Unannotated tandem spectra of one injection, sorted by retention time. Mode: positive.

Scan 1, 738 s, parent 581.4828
MZ=550.204|INT=21;MZ=549.158|INT=48;MZ=518.260|INT=39;MZ=517.886|INT=9;MZ=517.190|INT=100;MZ=516.741|INT=9;MZ=500.172|INT=10;MZ=499.233|INT=18;MZ=490.215|INT=10;MZ=489.261|INT=11;MZ=471.206|INT=12;MZ=373.162|INT=14;MZ=368.383|INT=13;MZ=365.110|INT=9;MZ=341.166|INT=26;MZ=331.177|INT=9;MZ=313.167|INT=10;MZ=299.171|INT=11;MZ=278.064|INT=11;MZ=277.146|INT=56;MZ=245.099|INT=24;MZ=203.019|INT=26.

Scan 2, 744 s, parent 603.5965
MZ=576.192|INT=4;MZ=575.212|INT=11;MZ=573.230|INT=5;MZ=572.188|INT=20;MZ=571.243|INT=44;MZ=543.266|INT=6;MZ=427.183|INT=7;MZ=414.191|INT=6;MZ=413.175|INT=33;MZ=397.139|INT=9;MZ=396.191|INT=26;MZ=395.161|INT=100;MZ=367.094|INT=6;MZ=363.073|INT=5;MZ=351.147|INT=4;MZ=327.083|INT=4;MZ=231.117|INT=6;MZ=199.026|INT=7.

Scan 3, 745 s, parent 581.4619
MZ=562.377|INT=7;MZ=550.233|INT=30;MZ=549.217|INT=100;MZ=531.218|INT=12;MZ=521.301|INT=6;MZ=519.363|INT=13;MZ=518.205|INT=29;MZ=517.184|INT=95;MZ=500.238|INT=10;MZ=499.209|INT=16;MZ=490.208|INT=15;MZ=489.224|INT=27;MZ=447.206|INT=7;MZ=341.128|INT=13;MZ=331.149|INT=36;MZ=318.184|INT=6;MZ=317.133|INT=16;MZ=305.197|INT=7;MZ=299.145|INT=21;MZ=277.119|INT=24;MZ=245.079|INT=7;MZ=203.040|INT=20.

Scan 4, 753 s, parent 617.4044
MZ=600.273|INT=13;MZ=599.219|INT=46;MZ=575.359|INT=7;MZ=574.231|INT=24;MZ=573.242|INT=100;MZ=545.242|INT=8;MZ=542.232|INT=7;MZ=541.238|INT=24;MZ=427.260|INT=10;MZ=409.199|INT=14;MZ=395.152|INT=7;MZ=383.168|INT=7;MZ=381.116|INT=7;MZ=367.172|INT=6;MZ=366.152|INT=16;MZ=365.188|INT=86;MZ=349.134|INT=11;MZ=343.168|INT=6;MZ=335.241|INT=11;MZ=334.089|INT=7;MZ=327.105|INT=29;MZ=313.242|INT=7.

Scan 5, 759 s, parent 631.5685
MZ=604.253|INT=4;MZ=603.258|INT=7;MZ=600.211|INT=6;MZ=599.217|INT=23;MZ=442.166|INT=4;MZ=441.208|INT=17;MZ=424.207|INT=22;MZ=423.231|INT=100;MZ=395.166|INT=6;MZ=391.194|INT=5;MZ=328.152|INT=5;MZ=327.128|INT=14;MZ=231.084|INT=6;MZ=199.065|INT=5.

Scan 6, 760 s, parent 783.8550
MZ=725.358|INT=4;MZ=724.473|INT=17;MZ=723.441|INT=40;MZ=721.505|INT=6;MZ=625.315|INT=4;MZ=624.369|INT=24;MZ=623.342|INT=64;MZ=605.282|INT=5;MZ=598.324|INT=30;MZ=597.314|INT=100;MZ=563.298|INT=8;MZ=538.334|INT=5;MZ=537.327|INT=16;MZ=438.251|INT=15;MZ=437.267|INT=55;MZ=378.190|INT=10;MZ=377.197|INT=27;MZ=370.148|INT=5;MZ=369.196|INT=23.

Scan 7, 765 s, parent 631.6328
MZ=603.317|INT=8;MZ=600.206|INT=7;MZ=599.225|INT=28;MZ=442.166|INT=4;MZ=441.143|INT=14;MZ=424.228|INT=30;MZ=423.215|INT=100;MZ=395.163|INT=9;MZ=391.140|INT=9;MZ=328.050|INT=5;MZ=327.143|INT=32;MZ=326.116|INT=7;MZ=231.073|INT=7;MZ=199.041|INT=5.

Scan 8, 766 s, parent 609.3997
MZ=578.252|INT=34;MZ=577.237|INT=41;MZ=559.192|INT=14;MZ=546.211|INT=46;MZ=545.171|INT=100;MZ=528.316|INT=12;MZ=527.201|INT=29;MZ=517.199|INT=8;MZ=401.132|INT=11;MZ=393.199|INT=8;MZ=370.240|INT=8;MZ=369.199|INT=25;MZ=327.265|INT=14;MZ=306.085|INT=16;MZ=305.157|INT=88;MZ=274.115|INT=17;MZ=273.097|INT=68;MZ=245.143|INT=7;MZ=221.060|INT=9;MZ=207.084|INT=9;MZ=203.026|INT=15;MZ=177.111|INT=10.

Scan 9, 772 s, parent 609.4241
MZ=578.188|INT=14;MZ=577.231|INT=84;MZ=559.191|INT=10;MZ=546.198|INT=38;MZ=545.193|INT=100;MZ=527.170|INT=20;MZ=518.312|INT=8;MZ=517.255|INT=11;MZ=499.253|INT=10;MZ=369.150|INT=24;MZ=359.193|INT=25;MZ=345.254|INT=13;MZ=341.201|INT=8;MZ=327.230|INT=24;MZ=306.101|INT=12;MZ=305.122|INT=65;MZ=299.133|INT=20;MZ=274.140|INT=8;MZ=273.154|INT=53;MZ=231.126|INT=8;MZ=221.045|INT=8;MZ=203.013|INT=24.

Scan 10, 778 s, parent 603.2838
MZ=586.318|INT=7;MZ=584.320|INT=7;MZ=573.050|INT=4;MZ=572.082|INT=8;MZ=571.112|INT=15;MZ=543.240|INT=5;MZ=542.277|INT=7;MZ=541.204|INT=4;MZ=427.273|INT=4;MZ=415.159|INT=7;MZ=414.174|INT=5;MZ=413.138|INT=22;MZ=397.153|INT=29;MZ=396.152|INT=27;MZ=395.133|INT=100;MZ=369.115|INT=4;MZ=351.104|INT=5;MZ=327.133|INT=11;MZ=299.045|INT=5;MZ=231.093|INT=7;MZ=199.061|INT=10.

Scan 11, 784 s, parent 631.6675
MZ=600.189|INT=12;MZ=599.225|INT=30;MZ=442.161|INT=7;MZ=441.150|INT=22;MZ=425.249|INT=5;MZ=424.203|INT=34;MZ=423.185|INT=100;MZ=395.104|INT=4;MZ=391.137|INT=8;MZ=327.148|INT=5;MZ=230.995|INT=6.

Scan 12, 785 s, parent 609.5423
MZ=578.236|INT=18;MZ=577.278|INT=75;MZ=576.901|INT=11;MZ=559.139|INT=19;MZ=546.406|INT=12;MZ=546.207|INT=32;MZ=545.234|INT=100;MZ=528.242|INT=12;MZ=527.289|INT=28;MZ=518.192|INT=14;MZ=517.313|INT=27;MZ=499.303|INT=9;MZ=369.171|INT=22;MZ=360.102|INT=19;MZ=359.208|INT=56;MZ=346.205|INT=16;MZ=345.154|INT=11;MZ=327.170|INT=19;MZ=309.133|INT=10;MZ=305.074|INT=31;MZ=273.090|INT=28;MZ=203.002|INT=17.

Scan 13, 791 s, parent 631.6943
MZ=603.267|INT=9;MZ=600.238|INT=8;MZ=599.215|INT=24;MZ=455.234|INT=5;MZ=442.200|INT=5;MZ=441.200|INT=30;MZ=425.220|INT=13;MZ=424.190|INT=24;MZ=423.200|INT=100;MZ=391.204|INT=7;MZ=327.152|INT=12;MZ=326.092|INT=4;MZ=231.085|INT=5;MZ=199.022|INT=4.

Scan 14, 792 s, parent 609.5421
MZ=578.174|INT=23;MZ=577.207|INT=74;MZ=559.294|INT=13;MZ=546.228|INT=36;MZ=545.252|INT=100;MZ=528.207|INT=10;MZ=527.231|INT=19;MZ=518.253|INT=8;MZ=517.255|INT=10;MZ=501.274|INT=11;MZ=401.215|INT=7;MZ=369.181|INT=25;MZ=359.197|INT=33;MZ=345.168|INT=14;MZ=343.176|INT=7;MZ=328.180|INT=7;MZ=327.193|INT=35;MZ=306.170|INT=13;MZ=305.174|INT=68;MZ=274.130|INT=8;MZ=273.118|INT=41;MZ=203.092|INT=19.

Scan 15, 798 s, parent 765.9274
MZ=706.422|INT=8;MZ=705.408|INT=24;MZ=606.285|INT=18;MZ=605.303|INT=55;MZ=598.332|INT=30;MZ=597.298|INT=100;MZ=545.371|INT=5;MZ=538.359|INT=11;MZ=537.306|INT=20;MZ=438.292|INT=5;MZ=437.224|INT=27;MZ=420.248|INT=4;MZ=419.267|INT=13;MZ=377.197|INT=6;MZ=369.249|INT=28.

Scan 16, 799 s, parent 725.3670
MZ=706.299|INT=5;MZ=693.305|INT=5;MZ=687.322|INT=5;MZ=565.095|INT=11;MZ=506.254|INT=11;MZ=505.262|INT=9;MZ=505.031|INT=7;MZ=398.075|INT=13;MZ=397.163|INT=100;MZ=339.115|INT=22;MZ=337.209|INT=6;MZ=336.952|INT=9;MZ=326.976|INT=4;MZ=309.273|INT=5;MZ=229.225|INT=4.

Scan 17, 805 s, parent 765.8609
MZ=748.328|INT=19;MZ=734.345|INT=9;MZ=706.503|INT=11;MZ=705.449|INT=30;MZ=606.350|INT=22;MZ=605.324|INT=67;MZ=598.295|INT=28;MZ=597.310|INT=100;MZ=569.324|INT=15;MZ=559.297|INT=9;MZ=558.262|INT=24;MZ=545.335|INT=7;MZ=540.231|INT=27;MZ=538.367|INT=11;MZ=537.323|INT=37;MZ=487.221|INT=17;MZ=438.311|INT=7;MZ=437.289|INT=31;MZ=420.273|INT=7;MZ=419.238|INT=21;MZ=369.234|INT=36;MZ=327.172|INT=13.

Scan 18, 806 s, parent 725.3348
MZ=719.515|INT=21;MZ=709.350|INT=17;MZ=707.344|INT=20;MZ=706.272|INT=17;MZ=705.607|INT=28;MZ=690.433|INT=15;MZ=687.335|INT=18;MZ=680.315|INT=18;MZ=679.264|INT=14;MZ=677.231|INT=24;MZ=567.323|INT=100;MZ=555.339|INT=21;MZ=537.249|INT=19;MZ=469.079|INT=18;MZ=429.274|INT=29;MZ=397.108|INT=38;MZ=395.203|INT=26;MZ=369.321|INT=14;MZ=341.136|INT=19;MZ=339.139|INT=60;MZ=337.157|INT=16;MZ=240.091|INT=14.

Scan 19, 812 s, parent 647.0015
MZ=645.361|INT=9;MZ=629.315|INT=6;MZ=616.155|INT=5;MZ=615.267|INT=15;MZ=609.302|INT=5;MZ=591.273|INT=11;MZ=567.429|INT=8;MZ=535.288|INT=6;MZ=529.342|INT=6;MZ=528.384|INT=22;MZ=527.354|INT=100;MZ=483.367|INT=4;MZ=441.315|INT=17;MZ=439.177|INT=18;MZ=385.207|INT=7;MZ=349.136|INT=8;MZ=347.107|INT=4;MZ=329.181|INT=4;MZ=327.074|INT=13;MZ=313.221|INT=4;MZ=235.032|INT=5.

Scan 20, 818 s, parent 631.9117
MZ=601.287|INT=6;MZ=599.285|INT=8;MZ=443.201|INT=23;MZ=441.177|INT=17;MZ=426.191|INT=10;MZ=425.206|INT=100;MZ=424.299|INT=13;MZ=423.222|INT=65;MZ=381.200|INT=10;MZ=379.130|INT=6;MZ=327.159|INT=13;MZ=231.031|INT=8;MZ=199.035|INT=10.

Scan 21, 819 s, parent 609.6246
MZ=578.491|INT=12;MZ=577.221|INT=25;MZ=561.231|INT=21;MZ=547.245|INT=68;MZ=546.201|INT=16;MZ=545.257|INT=43;MZ=529.172|INT=15;MZ=519.322|INT=29;MZ=503.359|INT=13;MZ=501.226|INT=13;MZ=491.346|INT=18;MZ=395.251|INT=21;MZ=393.167|INT=12;MZ=371.231|INT=24;MZ=369.143|INT=12;MZ=343.147|INT=17;MZ=327.147|INT=28;MZ=313.163|INT=11;MZ=306.174|INT=11;MZ=305.141|INT=100;MZ=273.087|INT=93;MZ=203.055|INT=24.

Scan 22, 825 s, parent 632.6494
MZ=601.230|INT=5;MZ=600.248|INT=10;MZ=599.280|INT=19;MZ=443.192|INT=7;MZ=441.167|INT=11;MZ=426.174|INT=6;MZ=425.230|INT=48;MZ=424.215|INT=37;MZ=423.194|INT=100;MZ=397.296|INT=6;MZ=381.180|INT=7;MZ=379.169|INT=6;MZ=335.158|INT=7;MZ=328.177|INT=4;MZ=327.168|INT=24;MZ=231.104|INT=7;MZ=199.073|INT=5.

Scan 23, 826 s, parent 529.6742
MZ=525.320|INT=50;MZ=511.159|INT=49;MZ=510.252|INT=100;MZ=509.507|INT=27;MZ=509.326|INT=47;MZ=494.116|INT=18;MZ=484.271|INT=27;MZ=481.229|INT=17;MZ=471.429|INT=25;MZ=453.241|INT=35;MZ=423.303|INT=21;MZ=410.897|INT=20;MZ=410.209|INT=18;MZ=385.116|INT=24;MZ=381.366|INT=24;MZ=337.213|INT=21;MZ=328.116|INT=20;MZ=318.303|INT=23;MZ=305.169|INT=24;MZ=299.179|INT=46;MZ=256.209|INT=21;MZ=194.116|INT=27.

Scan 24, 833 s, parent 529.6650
MZ=512.517|INT=24;MZ=512.296|INT=34;MZ=511.334|INT=74;MZ=510.422|INT=45;MZ=510.091|INT=28;MZ=493.679|INT=20;MZ=486.355|INT=17;MZ=485.261|INT=36;MZ=484.105|INT=18;MZ=483.178|INT=28;MZ=472.205|INT=15;MZ=427.299|INT=18;MZ=416.178|INT=20;MZ=389.280|INT=16;MZ=360.353|INT=100;MZ=343.081|INT=15;MZ=307.897|INT=16;MZ=298.978|INT=21;MZ=259.991|INT=18;MZ=249.025|INT=18;MZ=238.115|INT=18;MZ=214.053|INT=18.

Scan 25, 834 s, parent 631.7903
MZ=615.445|INT=4;MZ=614.245|INT=5;MZ=613.308|INT=4;MZ=601.298|INT=5;MZ=600.227|INT=19;MZ=599.269|INT=42;MZ=527.265|INT=21;MZ=455.307|INT=6;MZ=443.250|INT=8;MZ=441.198|INT=28;MZ=425.176|INT=27;MZ=424.177|INT=22;MZ=423.181|INT=100;MZ=391.144|INT=10;MZ=349.138|INT=7;MZ=343.107|INT=4;MZ=328.191|INT=17;MZ=327.135|INT=33;MZ=308.283|INT=4;MZ=231.065|INT=10;MZ=199.008|INT=7.

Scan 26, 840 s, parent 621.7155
MZ=344.112|INT=22;MZ=343.126|INT=100;MZ=327.154|INT=13.

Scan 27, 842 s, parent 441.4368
MZ=424.192|INT=7;MZ=423.208|INT=33;MZ=422.211|INT=100;MZ=421.345|INT=11;MZ=405.177|INT=8;MZ=404.195|INT=24;MZ=353.157|INT=9;MZ=345.206|INT=8;MZ=337.167|INT=7;MZ=315.165|INT=7;MZ=269.171|INT=12;MZ=252.040|INT=7;MZ=251.173|INT=18;MZ=233.145|INT=9;MZ=231.087|INT=10;MZ=227.130|INT=23;MZ=225.150|INT=12;MZ=199.055|INT=12;MZ=196.044|INT=6;MZ=175.114|INT=7;MZ=173.099|INT=6;MZ=172.041|INT=9.

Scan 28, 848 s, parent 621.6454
MZ=603.281|INT=9;MZ=602.445|INT=6;MZ=587.199|INT=6;MZ=585.289|INT=5;MZ=551.261|INT=4;MZ=549.318|INT=8;MZ=344.125|INT=23;MZ=343.116|INT=100;MZ=328.169|INT=7;MZ=327.143|INT=49;MZ=273.073|INT=11.

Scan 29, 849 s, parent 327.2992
MZ=320.019|INT=4;MZ=313.122|INT=5;MZ=299.146|INT=5;MZ=296.091|INT=16;MZ=295.107|INT=23;MZ=293.116|INT=4;MZ=284.257|INT=11;MZ=267.097|INT=5;MZ=246.049|INT=24;MZ=232.052|INT=7;MZ=231.048|INT=73;MZ=230.052|INT=25;MZ=217.071|INT=6;MZ=212.980|INT=6;MZ=200.023|INT=4;MZ=199.051|INT=83;MZ=191.052|INT=21;MZ=186.224|INT=100;MZ=176.990|INT=4;MZ=131.092|INT=6.

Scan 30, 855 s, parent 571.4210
MZ=560.814|INT=9;MZ=553.305|INT=6;MZ=535.335|INT=13;MZ=511.338|INT=17;MZ=510.307|INT=63;MZ=509.309|INT=94;MZ=508.257|INT=7;MZ=479.559|INT=40;MZ=478.531|INT=100;MZ=457.380|INT=11;MZ=417.265|INT=7;MZ=402.240|INT=14;MZ=401.281|INT=36;MZ=355.199|INT=8;MZ=344.148|INT=12;MZ=343.051|INT=30;MZ=327.088|INT=12;MZ=315.103|INT=8;MZ=290.055|INT=10;MZ=289.076|INT=89;MZ=287.069|INT=9;MZ=193.011|INT=20.

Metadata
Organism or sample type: Fungi
Acquired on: amaZon X
Preparation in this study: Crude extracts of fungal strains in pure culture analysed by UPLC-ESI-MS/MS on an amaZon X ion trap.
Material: crude extract of pure fungal culture
Method: UPLC-ESI-MS/MS, amaZon X
Setting: root endosphere isolate
Dataset: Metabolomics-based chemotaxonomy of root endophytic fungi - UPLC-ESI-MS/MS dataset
